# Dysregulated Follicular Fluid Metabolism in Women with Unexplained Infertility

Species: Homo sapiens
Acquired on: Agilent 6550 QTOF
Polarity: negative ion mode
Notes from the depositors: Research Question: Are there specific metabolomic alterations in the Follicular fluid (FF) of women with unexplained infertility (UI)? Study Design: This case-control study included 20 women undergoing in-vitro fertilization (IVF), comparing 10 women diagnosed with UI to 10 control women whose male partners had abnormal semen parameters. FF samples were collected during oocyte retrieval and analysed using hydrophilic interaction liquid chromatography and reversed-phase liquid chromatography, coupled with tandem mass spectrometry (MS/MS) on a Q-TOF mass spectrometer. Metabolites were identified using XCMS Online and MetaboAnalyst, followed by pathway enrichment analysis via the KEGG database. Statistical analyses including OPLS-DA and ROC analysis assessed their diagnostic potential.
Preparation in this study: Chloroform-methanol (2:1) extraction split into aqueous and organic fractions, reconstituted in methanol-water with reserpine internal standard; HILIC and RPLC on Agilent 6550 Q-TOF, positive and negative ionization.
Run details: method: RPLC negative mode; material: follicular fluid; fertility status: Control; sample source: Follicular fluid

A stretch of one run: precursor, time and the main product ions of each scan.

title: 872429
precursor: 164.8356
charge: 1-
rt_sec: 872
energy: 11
masses: [100.004,102.999,115.995,116.995,121.017,122.037,125.061,133.891,144.961,164.837]
heights: [8,9,11,27,15,8,10,10,10,100]

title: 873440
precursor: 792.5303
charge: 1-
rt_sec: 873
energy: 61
masses: [152.993,168.041,224.068,255.231,256.236,279.176,279.231,280.234,281.245,282.251]
heights: [8,28,7,57,11,5,100,19,24,8]

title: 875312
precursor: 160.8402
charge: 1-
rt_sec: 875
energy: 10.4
masses: [104.106,113.019,140.994,160.839]
heights: [9,21,6,100]

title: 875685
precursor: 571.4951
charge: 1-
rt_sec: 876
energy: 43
masses: [126.014,146.865,146.985,186.995,192.985,278.976,328.978,366.990,368.994,378.979]
heights: [56,51,58,52,53,64,100,88,49,91]

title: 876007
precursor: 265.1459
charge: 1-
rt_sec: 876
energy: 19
masses: [121.027,147.005,148.863,154.119,178.993,179.007,216.987,218.986,244.982,265.146]
heights: [18,8,9,8,22,8,25,8,23,100]

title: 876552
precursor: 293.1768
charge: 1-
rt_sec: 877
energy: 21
masses: [136.089,183.007,216.990,228.991,248.996,252.988,254.990,266.983,276.990,293.176]
heights: [13,12,14,27,18,10,12,21,18,100]

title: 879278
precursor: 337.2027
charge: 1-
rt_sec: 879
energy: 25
masses: [116.994,183.011,184.017,204.989,216.989,254.984,278.985,290.984,316.978,337.203]
heights: [26,100,19,18,30,20,23,25,21,28]

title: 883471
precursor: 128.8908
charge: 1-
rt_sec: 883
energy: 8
masses: [128.891,128.993,129.032]
heights: [100,17,37]

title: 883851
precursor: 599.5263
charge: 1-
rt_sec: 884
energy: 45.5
masses: [171.002,173.079,340.976,354.977,371.966,376.979,384.125,392.973,416.996,434.991]
heights: [66,65,74,62,64,100,70,75,83,67]

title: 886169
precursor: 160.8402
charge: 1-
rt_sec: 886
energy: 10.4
masses: [116.928,118.025,160.842]
heights: [10,10,100]

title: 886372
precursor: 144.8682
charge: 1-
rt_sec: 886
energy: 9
masses: [102.997,118.032,125.006,125.048,144.869]
heights: [13,7,17,2,100]

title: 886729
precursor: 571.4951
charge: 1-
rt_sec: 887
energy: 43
masses: [144.870,288.987,304.977,316.980,340.977,352.987,376.978,378.980,426.983,428.976]
heights: [56,63,53,56,89,100,61,60,55,53]

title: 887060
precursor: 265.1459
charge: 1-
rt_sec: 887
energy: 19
masses: [116.992,147.001,148.865,178.992,179.053,182.988,188.006,196.987,216.989,265.146]
heights: [19,14,18,11,11,13,12,11,31,100]

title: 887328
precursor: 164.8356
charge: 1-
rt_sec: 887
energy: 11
masses: [108.018,114.999,115.998,116.995,129.868,138.997,144.982,146.984,164.836]
heights: [24,28,21,65,25,25,7,14,100]

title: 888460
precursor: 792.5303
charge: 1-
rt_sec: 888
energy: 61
masses: [144.862,168.041,185.001,187.095,224.066,255.230,256.236,279.231,280.235,281.247]
heights: [4,25,6,4,9,67,12,100,17,31]

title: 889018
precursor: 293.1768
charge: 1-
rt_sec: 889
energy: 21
masses: [132.986,178.993,180.988,228.988,242.980,254.988,256.981,266.980,276.981,293.178]
heights: [16,26,15,39,21,35,19,20,15,100]

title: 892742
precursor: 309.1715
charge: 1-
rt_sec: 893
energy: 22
masses: [144.869,149.097,183.010,184.018,204.985,240.988,244.986,250.992,290.986,309.170]
heights: [18,31,100,33,26,24,21,23,33,56]

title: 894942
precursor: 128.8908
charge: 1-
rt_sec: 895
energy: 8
masses: [128.889]
heights: [100]

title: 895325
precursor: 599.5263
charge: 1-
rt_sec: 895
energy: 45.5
masses: [144.869,185.086,187.096,278.987,302.997,316.992,376.982,396.985,401.969,430.995]
heights: [51,41,80,36,45,41,100,36,38,38]

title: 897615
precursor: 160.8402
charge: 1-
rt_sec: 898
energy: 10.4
masses: [124.889,142.981,160.839]
heights: [7,7,100]

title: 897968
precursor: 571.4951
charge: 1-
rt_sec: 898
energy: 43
masses: [101.056,125.093,284.998,300.990,330.997,332.987,345.938,364.992,378.972,378.990]
heights: [74,100,81,100,86,85,70,74,70,93]

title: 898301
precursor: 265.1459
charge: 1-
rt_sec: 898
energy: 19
masses: [116.992,121.029,132.997,146.864,147.009,166.993,216.990,244.986,248.995,265.145]
heights: [15,10,10,21,16,11,40,11,12,100]

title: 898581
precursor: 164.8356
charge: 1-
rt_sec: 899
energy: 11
masses: [104.996,114.994,116.995,120.933,121.022,130.075,144.986,145.008,164.835]
heights: [10,5,30,18,27,2,10,32,100]

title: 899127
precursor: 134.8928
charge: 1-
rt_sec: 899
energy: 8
masses: [100.087,100.140,100.923,101.925,116.996,126.009,134.893]
heights: [1,2,29,13,18,7,100]

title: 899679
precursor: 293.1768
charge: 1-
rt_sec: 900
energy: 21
masses: [116.995,183.010,193.157,232.987,248.994,254.991,256.981,266.985,276.984,293.176]
heights: [32,21,37,14,21,29,18,13,13,100]

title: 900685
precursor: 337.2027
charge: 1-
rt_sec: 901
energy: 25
masses: [116.996,146.867,183.011,184.017,216.988,252.987,278.984,290.981,318.982,337.203]
heights: [17,16,100,16,18,17,35,22,15,20]

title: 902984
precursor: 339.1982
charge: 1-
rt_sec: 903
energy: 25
masses: [182.975,183.011,184.017,216.988,254.986,290.986,318.981,320.996,322.985,339.197]
heights: [7,52,9,16,14,12,9,10,10,100]

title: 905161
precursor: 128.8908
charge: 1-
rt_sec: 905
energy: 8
masses: [100.933,113.055,128.891]
heights: [25,4,100]

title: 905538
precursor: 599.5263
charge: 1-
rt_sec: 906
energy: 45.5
masses: [145.050,146.867,186.969,258.753,272.980,324.991,326.962,346.995,393.006,415.970]
heights: [94,82,53,77,73,100,65,65,54,54]

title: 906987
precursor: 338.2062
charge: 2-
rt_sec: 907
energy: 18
masses: [183.009,216.989,254.987,278.987,290.987,298.988,318.986,340.200,340.986,341.203]
heights: [63,37,47,46,30,45,37,100,83,28]

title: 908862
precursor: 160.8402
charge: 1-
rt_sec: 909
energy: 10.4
masses: [100.130,118.013,118.988,160.841]
heights: [2,12,13,100]

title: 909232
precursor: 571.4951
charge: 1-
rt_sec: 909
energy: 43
masses: [146.863,154.980,281.988,290.980,342.979,352.972,354.998,361.001,372.984,428.964]
heights: [90,61,67,83,79,100,89,83,62,66]

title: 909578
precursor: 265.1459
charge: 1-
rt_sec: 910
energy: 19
masses: [140.995,147.000,148.865,178.992,216.986,244.963,244.984,246.988,248.993,265.145]
heights: [14,11,13,10,38,10,14,21,10,100]

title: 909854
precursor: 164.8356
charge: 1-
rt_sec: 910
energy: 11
masses: [108.020,113.986,114.984,116.995,120.935,121.873,127.000,132.866,164.838]
heights: [69,13,41,36,17,19,45,38,100]

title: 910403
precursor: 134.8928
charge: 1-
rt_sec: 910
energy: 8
masses: [100.924,101.904,114.993,134.891]
heights: [19,11,19,100]

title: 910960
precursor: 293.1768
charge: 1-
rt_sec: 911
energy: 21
masses: [108.987,128.995,178.990,193.157,214.996,228.989,252.971,254.986,274.996,293.177]
heights: [9,11,20,23,9,29,12,11,13,100]

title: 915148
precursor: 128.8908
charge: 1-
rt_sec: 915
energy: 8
masses: [128.892,128.993]
heights: [100,73]

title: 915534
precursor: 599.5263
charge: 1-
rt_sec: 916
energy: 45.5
masses: [242.985,260.749,291.966,296.996,303.006,310.990,334.990,352.974,372.948,428.978]
heights: [80,60,65,65,55,84,60,73,59,100]

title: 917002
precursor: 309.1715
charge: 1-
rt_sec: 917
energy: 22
masses: [149.095,183.009,184.015,204.988,240.985,250.993,268.983,290.983,292.983,309.172]
heights: [25,100,23,16,15,13,14,33,13,30]

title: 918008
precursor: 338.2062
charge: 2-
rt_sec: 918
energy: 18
masses: [183.011,216.988,236.993,254.983,300.986,318.986,340.197,340.979,341.002,341.192]
heights: [54,36,37,47,34,39,100,63,38,37]

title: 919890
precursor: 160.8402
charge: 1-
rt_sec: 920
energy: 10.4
masses: [134.048,140.993,142.988,160.840]
heights: [33,23,7,100]

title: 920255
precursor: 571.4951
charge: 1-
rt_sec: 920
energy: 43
masses: [112.978,144.870,146.858,154.992,248.998,279.022,301.983,304.990,340.978,347.980]
heights: [73,62,81,72,100,71,70,88,73,83]

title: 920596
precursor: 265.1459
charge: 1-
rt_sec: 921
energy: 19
masses: [118.992,143.011,147.005,150.860,178.992,216.987,226.991,228.984,244.981,265.145]
heights: [8,12,9,8,14,14,10,9,13,100]

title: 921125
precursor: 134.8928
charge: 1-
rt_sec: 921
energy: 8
masses: [100.925,101.921,114.998,116.994,134.891]
heights: [22,3,30,5,100]

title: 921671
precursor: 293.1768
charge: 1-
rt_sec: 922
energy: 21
masses: [136.087,193.158,206.986,228.985,244.982,254.982,256.981,266.989,274.986,293.176]
heights: [17,17,18,22,22,19,22,18,18,100]

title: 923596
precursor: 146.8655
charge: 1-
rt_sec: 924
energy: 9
masses: [146.866,146.985]
heights: [100,7]

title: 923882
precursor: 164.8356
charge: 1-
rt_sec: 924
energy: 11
masses: [108.021,114.997,115.999,116.995,120.909,121.067,122.932,126.996,152.872,164.837]
heights: [19,21,8,78,24,28,17,10,12,100]

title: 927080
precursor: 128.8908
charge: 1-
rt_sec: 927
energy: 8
masses: [100.926,128.891]
heights: [15,100]

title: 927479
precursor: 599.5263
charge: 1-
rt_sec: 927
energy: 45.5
masses: [111.079,152.993,184.098,256.766,364.980,376.981,388.984,390.968,396.986,443.005]
heights: [100,47,50,48,55,77,46,46,46,60]

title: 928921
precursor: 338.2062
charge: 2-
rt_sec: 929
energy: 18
masses: [183.009,254.981,278.981,298.986,300.989,318.983,320.983,340.200,340.983,341.194]
heights: [97,39,40,37,39,36,33,100,83,46]

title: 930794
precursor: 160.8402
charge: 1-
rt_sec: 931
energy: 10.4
masses: [142.986,143.865,160.839]
heights: [17,8,100]

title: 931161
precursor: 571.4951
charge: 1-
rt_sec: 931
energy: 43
masses: [112.982,134.984,146.984,190.792,241.209,304.977,364.997,390.994,410.982,418.969]
heights: [77,73,64,63,71,72,79,60,63,100]

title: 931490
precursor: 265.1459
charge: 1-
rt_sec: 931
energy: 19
masses: [121.028,140.995,146.863,147.008,148.862,216.989,224.997,244.987,248.989,265.145]
heights: [18,15,11,22,13,25,12,12,11,100]

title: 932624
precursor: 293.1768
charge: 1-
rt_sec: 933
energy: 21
masses: [182.994,193.152,228.988,244.978,254.987,256.982,266.974,273.985,276.974,293.175]
heights: [13,12,36,22,26,33,16,15,11,100]

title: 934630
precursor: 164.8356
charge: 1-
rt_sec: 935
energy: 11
masses: [116.991,120.940,120.985,121.880,122.886,132.865,133.891,139.001,164.837]
heights: [41,17,32,10,33,31,19,4,100]

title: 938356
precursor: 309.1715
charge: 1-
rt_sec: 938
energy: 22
masses: [144.869,149.095,178.991,183.011,184.017,204.987,240.987,268.982,290.987,309.173]
heights: [15,12,12,100,18,19,12,14,31,61]

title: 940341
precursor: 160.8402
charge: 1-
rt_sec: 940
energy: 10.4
masses: [119.003,123.002,127.868,140.992,160.841]
heights: [28,12,6,15,100]

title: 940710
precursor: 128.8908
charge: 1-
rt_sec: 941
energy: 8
masses: [128.891,128.989,129.014,129.056,129.092]
heights: [100,16,42,2,7]

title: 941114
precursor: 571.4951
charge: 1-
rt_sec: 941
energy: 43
masses: [111.086,158.985,163.033,242.981,288.992,301.000,326.989,370.985,390.974,402.982]
heights: [100,67,87,56,67,57,63,77,86,64]

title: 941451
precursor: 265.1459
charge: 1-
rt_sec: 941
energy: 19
masses: [119.009,121.027,146.866,150.860,178.991,185.873,216.987,217.991,244.980,265.144]
heights: [13,23,17,18,15,14,38,15,17,100]

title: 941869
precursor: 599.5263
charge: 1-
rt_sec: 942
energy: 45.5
masses: [125.096,154.197,171.941,187.095,221.115,282.985,330.976,352.975,369.044,500.969]
heights: [100,43,60,65,43,64,55,50,45,46]

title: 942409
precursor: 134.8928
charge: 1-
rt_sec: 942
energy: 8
masses: [100.923,134.891]
heights: [46,100]

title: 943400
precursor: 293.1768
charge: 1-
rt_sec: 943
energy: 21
masses: [178.986,206.986,216.989,228.980,242.987,254.991,266.987,272.994,276.991,293.177]
heights: [20,19,18,21,29,34,35,24,21,100]

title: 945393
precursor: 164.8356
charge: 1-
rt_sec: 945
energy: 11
masses: [108.020,114.998,116.990,120.936,122.936,124.012,129.863,138.012,154.008,164.834]
heights: [13,12,22,10,37,31,9,11,18,100]

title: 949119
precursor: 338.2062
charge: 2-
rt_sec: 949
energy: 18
masses: [183.009,236.993,254.986,278.984,298.990,300.987,318.983,340.201,340.981,341.195]
heights: [100,50,77,93,77,44,58,90,72,42]

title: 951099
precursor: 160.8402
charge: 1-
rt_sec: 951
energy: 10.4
masses: [127.872,135.036,142.972,160.839]
heights: [4,12,5,100]

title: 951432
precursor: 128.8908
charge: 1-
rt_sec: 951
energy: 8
masses: [109.598,128.890]
heights: [2,100]

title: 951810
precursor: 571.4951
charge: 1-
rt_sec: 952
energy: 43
masses: [128.891,144.868,221.117,234.993,304.981,340.978,340.995,346.976,358.965,426.975]
heights: [48,100,58,52,70,52,67,48,55,67]

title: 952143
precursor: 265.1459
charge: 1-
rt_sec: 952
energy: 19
masses: [114.861,147.007,148.862,149.891,164.996,198.995,216.990,226.993,244.982,265.147]
heights: [12,19,20,13,15,15,26,12,20,100]

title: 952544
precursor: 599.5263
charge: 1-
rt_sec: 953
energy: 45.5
masses: [125.096,180.986,187.098,209.002,242.985,332.981,364.981,372.993,376.979,402.975]
heights: [88,74,100,78,99,73,78,87,71,71]

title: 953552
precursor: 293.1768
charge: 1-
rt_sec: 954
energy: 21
masses: [136.087,193.159,204.985,206.990,228.986,248.991,254.985,266.982,276.987,293.178]
heights: [15,13,11,11,25,11,14,22,11,100]

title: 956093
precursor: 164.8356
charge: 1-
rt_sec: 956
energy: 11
masses: [108.021,108.980,115.000,116.992,120.938,122.886,126.993,132.866,140.143,164.835]
heights: [18,25,61,71,27,22,23,27,17,100]

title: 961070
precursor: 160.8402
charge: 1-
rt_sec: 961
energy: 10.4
masses: [119.014,140.993,142.989,160.840]
heights: [6,19,7,100]

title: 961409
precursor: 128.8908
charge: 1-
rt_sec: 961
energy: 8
masses: [109.009,110.998,128.890]
heights: [5,10,100]

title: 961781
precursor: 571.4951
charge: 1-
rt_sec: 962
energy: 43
masses: [144.866,146.866,148.861,150.886,163.001,257.001,308.997,316.994,412.984,426.984]
heights: [71,58,49,100,53,50,56,53,87,59]

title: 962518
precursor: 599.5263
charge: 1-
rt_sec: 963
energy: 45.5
masses: [101.059,111.080,125.038,142.981,162.992,304.996,330.971,354.981,376.983,522.947]
heights: [74,60,58,67,57,71,79,60,100,71]

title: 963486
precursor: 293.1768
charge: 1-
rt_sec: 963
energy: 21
masses: [178.992,222.980,226.989,228.951,228.988,230.984,234.998,254.987,256.984,293.175]
heights: [31,13,19,14,19,17,15,25,14,100]

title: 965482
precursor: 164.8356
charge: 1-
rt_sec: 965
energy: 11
masses: [104.984,114.004,114.998,116.995,121.023,121.877,122.882,126.997,150.031,150.047]
heights: [11,41,66,100,15,36,3,11,23,6]

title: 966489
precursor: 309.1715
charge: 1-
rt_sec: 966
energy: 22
masses: [149.096,183.011,184.018,204.988,242.984,250.989,252.989,272.994,290.987,309.172]
heights: [16,100,10,23,10,8,10,9,14,28]

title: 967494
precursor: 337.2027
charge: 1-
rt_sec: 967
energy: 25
masses: [183.009,184.015,216.987,232.983,252.989,254.986,266.982,278.983,316.984,337.205]
heights: [100,13,20,16,14,16,12,13,15,16]

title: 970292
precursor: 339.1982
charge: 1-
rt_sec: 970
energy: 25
masses: [112.981,167.012,183.011,184.015,216.987,242.984,252.989,254.982,302.982,339.197]
heights: [12,8,45,12,18,12,11,9,13,100]

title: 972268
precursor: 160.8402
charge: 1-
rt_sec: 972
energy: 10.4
masses: [115.038,116.990,118.934,121.025,160.840]
heights: [3,21,2,11,100]

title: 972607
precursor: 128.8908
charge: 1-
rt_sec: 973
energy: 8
masses: [104.666,126.896,128.890]
heights: [4,13,100]

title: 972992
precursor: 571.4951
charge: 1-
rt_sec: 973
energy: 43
masses: [110.021,146.863,213.001,264.993,315.007,323.978,340.965,340.982,360.987,380.998]
heights: [49,67,43,54,46,44,100,56,51,46]

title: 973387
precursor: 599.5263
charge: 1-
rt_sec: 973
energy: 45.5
masses: [110.976,146.867,159.060,162.992,173.082,187.093,306.972,309.015,376.978,442.981]
heights: [47,81,48,52,60,71,63,54,100,51]

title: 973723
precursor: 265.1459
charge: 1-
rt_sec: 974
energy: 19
masses: [122.032,142.992,146.866,149.004,178.989,216.975,228.993,231.869,246.975,265.145]
heights: [10,16,15,11,24,18,15,10,10,100]

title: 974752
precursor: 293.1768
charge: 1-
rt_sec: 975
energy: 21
masses: [128.985,168.986,206.984,217.008,228.981,234.993,254.997,256.985,266.982,293.176]
heights: [11,14,13,12,20,12,21,14,14,100]

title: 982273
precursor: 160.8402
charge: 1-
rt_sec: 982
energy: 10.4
masses: [114.884,116.987,118.901,132.971,136.923,140.993,141.999,143.866,160.840]
heights: [10,13,39,6,4,7,9,17,100]

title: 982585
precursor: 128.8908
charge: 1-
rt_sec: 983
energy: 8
masses: [111.009,128.892]
heights: [5,100]

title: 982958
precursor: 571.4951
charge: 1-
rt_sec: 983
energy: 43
masses: [144.867,173.076,194.997,254.985,322.983,323.004,330.980,364.984,367.016,423.993]
heights: [95,70,77,100,94,81,89,82,68,60]

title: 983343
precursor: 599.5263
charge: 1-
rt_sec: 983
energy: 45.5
masses: [108.986,130.991,144.868,282.969,326.979,346.987,376.984,377.001,388.980,443.968]
heights: [53,64,83,44,60,47,100,43,59,62]

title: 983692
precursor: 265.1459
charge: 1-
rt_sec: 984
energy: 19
masses: [116.995,119.011,147.010,148.985,151.031,178.990,216.987,217.991,244.984,265.146]
heights: [13,13,13,14,16,11,34,12,19,100]

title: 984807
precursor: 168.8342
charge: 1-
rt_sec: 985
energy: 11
masses: [102.993,104.994,120.989,125.024,128.997,133.895,139.917,142.989,150.993,168.834]
heights: [33,100,36,15,18,24,11,18,13,46]

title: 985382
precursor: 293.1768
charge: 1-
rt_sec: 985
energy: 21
masses: [116.993,131.010,178.990,193.158,216.988,228.990,251.981,254.982,266.978,293.176]
heights: [12,13,17,13,24,27,17,14,23,100]

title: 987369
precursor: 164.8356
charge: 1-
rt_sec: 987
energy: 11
masses: [116.984,116.995,120.933,132.910,144.991,164.837]
heights: [16,28,10,11,19,100]

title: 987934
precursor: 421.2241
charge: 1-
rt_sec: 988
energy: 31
masses: [242.987,276.991,278.982,290.984,298.988,340.986,356.969,364.985,402.977,404.981]
heights: [41,47,100,32,38,46,39,58,48,42]

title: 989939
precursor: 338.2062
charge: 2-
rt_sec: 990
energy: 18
masses: [183.010,216.988,236.993,254.985,278.985,298.992,318.983,340.199,340.984,341.191]
heights: [70,22,15,27,22,17,15,100,40,33]

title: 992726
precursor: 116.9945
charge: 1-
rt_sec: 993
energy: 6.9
masses: [100.922,116.995]
heights: [12,100]

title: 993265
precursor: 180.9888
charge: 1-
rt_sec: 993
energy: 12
masses: [104.992,115.011,116.995,120.991,133.988,140.990,142.993,152.047,162.996,180.989]
heights: [20,25,100,19,20,30,27,32,17,100]

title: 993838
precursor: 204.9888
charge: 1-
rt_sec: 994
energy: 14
masses: [110.974,125.872,127.870,144.869,146.865,148.859,154.993,185.004,193.082,204.990]
heights: [37,41,53,36,100,38,50,45,43,69]

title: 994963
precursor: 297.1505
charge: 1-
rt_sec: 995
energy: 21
masses: [144.867,166.986,183.009,184.012,228.989,231.002,238.985,248.993,278.985,297.150]
heights: [9,15,61,17,15,12,9,12,29,100]

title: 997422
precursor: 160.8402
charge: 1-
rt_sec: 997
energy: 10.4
masses: [114.996,120.936,160.840]
heights: [17,8,100]

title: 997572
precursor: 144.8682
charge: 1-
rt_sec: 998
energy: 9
masses: [144.867]
heights: [100]

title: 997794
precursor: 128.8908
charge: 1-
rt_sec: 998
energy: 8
masses: [115.616,128.891]
heights: [5,100]

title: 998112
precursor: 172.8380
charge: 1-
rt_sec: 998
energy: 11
masses: [100.933,102.905,104.992,105.021,116.924,132.990,139.866,147.005,152.993,172.839]
heights: [16,18,12,10,25,12,15,14,21,100]

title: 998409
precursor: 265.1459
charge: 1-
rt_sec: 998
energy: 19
masses: [146.866,146.990,148.862,178.989,185.875,187.871,206.987,240.954,246.978,265.145]
heights: [34,22,16,25,28,14,15,14,19,100]

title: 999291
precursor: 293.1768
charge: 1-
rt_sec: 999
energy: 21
masses: [116.994,183.012,188.982,193.157,230.989,254.988,266.987,268.983,272.974,293.174]
heights: [35,34,27,44,29,60,37,30,34,100]

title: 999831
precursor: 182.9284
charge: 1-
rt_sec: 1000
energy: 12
masses: [106.993,115.029,116.979,116.995,117.998,124.011,141.864,149.897,164.954,182.928]
heights: [20,20,34,100,19,14,44,32,25,43]

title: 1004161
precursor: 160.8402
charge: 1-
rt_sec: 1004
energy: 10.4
masses: [125.973,160.840]
heights: [9,100]

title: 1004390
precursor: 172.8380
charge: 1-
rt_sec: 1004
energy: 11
masses: [153.006,154.990,155.119,172.841]
heights: [15,33,29,100]

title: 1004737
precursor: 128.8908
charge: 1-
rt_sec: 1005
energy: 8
masses: [128.890,128.993]
heights: [100,63]

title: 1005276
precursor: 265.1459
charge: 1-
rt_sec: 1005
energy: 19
masses: [121.029,146.866,147.007,148.864,178.990,185.872,187.870,216.987,246.998,265.146]
heights: [25,41,21,19,26,31,27,46,21,100]

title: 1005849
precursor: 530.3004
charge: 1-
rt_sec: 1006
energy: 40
masses: [118.992,152.993,168.042,224.067,240.985,242.078,255.231,256.233,257.238,322.984]
heights: [3,3,3,11,2,3,100,21,2,3]

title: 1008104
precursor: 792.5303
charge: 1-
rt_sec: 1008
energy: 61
masses: [132.157,168.041,224.063,255.231,256.234,279.230,280.234,281.196,281.247,282.248]
heights: [3,38,7,65,7,100,18,2,27,2]

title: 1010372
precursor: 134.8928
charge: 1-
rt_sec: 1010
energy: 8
masses: [100.911,100.926,101.918,116.990,127.880,134.894]
heights: [7,14,3,7,3,100]

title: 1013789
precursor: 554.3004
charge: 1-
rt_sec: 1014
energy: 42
masses: [152.992,168.039,224.067,242.075,279.230,280.234,281.245,282.249,283.259,340.981]
heights: [10,5,20,7,100,19,50,9,36,4]

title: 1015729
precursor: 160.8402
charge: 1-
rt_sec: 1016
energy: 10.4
masses: [100.074,118.028,133.007,160.841]
heights: [10,8,26,100]

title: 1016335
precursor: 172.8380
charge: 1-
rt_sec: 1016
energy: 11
masses: [108.997,135.001,136.928,137.854,138.921,139.871,146.024,153.001,154.950,172.834]
heights: [31,37,27,21,21,21,13,19,30,100]
